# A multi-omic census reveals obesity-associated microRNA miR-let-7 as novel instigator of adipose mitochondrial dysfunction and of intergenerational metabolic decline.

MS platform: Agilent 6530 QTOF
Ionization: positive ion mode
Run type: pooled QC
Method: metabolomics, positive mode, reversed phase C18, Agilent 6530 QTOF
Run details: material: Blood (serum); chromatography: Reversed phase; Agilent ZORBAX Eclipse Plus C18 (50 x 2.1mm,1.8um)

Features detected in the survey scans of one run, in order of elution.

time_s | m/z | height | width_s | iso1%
470 | 360.3383 | 1.7e3 | 6 | -
470 | 319.2869 | 1.3e3 | 5 | -
470 | 637.9651 | 1.2e3 | 7 | -
470 | 693.4735 | 1.1e3 | 3 | 59
470 | 406.2962 | 9.8e2 | 9 | -
470 | 379.2541 | 8.3e2 | 7 | -
470 | 487.3486 | 7.5e2 | 5 | -
470 | 639.4103 | 6.5e2 | 8 | -
470 | 362.3369 | 5.8e2 | 6 | -
470 | 374.2201 | 5.3e2 | 8 | -
470 | 416.2459 | 5.1e2 | 5 | -
470 | 337.1595 | 8.2e2 | 7 | -
470 | 212.1204 | 8.1e2 | 5 | -
470 | 337.3064 | 7.5e2 | 5 | -
470 | 579.2594 | 5.5e2 | 5 | -
470 | 922.7660 | 5.3e2 | 5 | -
471 | 659.4869 | 1.5e3 | 10 | -
471 | 566.8825 | 1.1e3 | 6 | -
471 | 639.9488 | 9.2e2 | 10 | -
471 | 922.5285 | 9.0e2 | 21 | -
471 | 104.0379 | 8.4e2 | 9 | -
471 | 444.3104 | 6.8e2 | 8 | -
471 | 984.7233 | 6.8e2 | 18 | -
471 | 270.3172 | 6.4e2 | 5 | -
471 | 637.2959 | 5.1e2 | 10 | -
472 | 649.4474 | 1.7e3 | 5 | -
472 | 878.4861 | 1.3e3 | 8 | 58
472 | 639.9384 | 9.5e2 | 7 | -
472 | 621.4027 | 9.0e2 | 14 | -
472 | 558.4237 | 7.5e2 | 6 | -
472 | 883.4407 | 6.0e2 | 4 | -
472 | 400.3088 | 6.0e2 | 8 | -
472 | 595.3816 | 5.6e2 | 5 | -
472 | 550.6263 | 5.2e2 | 21 | -
472 | 635.3069 | 4.9e2 | 13 | -
472 | 601.4624 | 1.8e3 | 10 | -
472 | 605.4265 | 1.5e3 | 6 | -
472 | 326.8771 | 7.4e2 | 7 | -
472 | 359.2103 | 7.4e2 | 14 | -
472 | 957.4868 | 7.0e2 | 6 | -
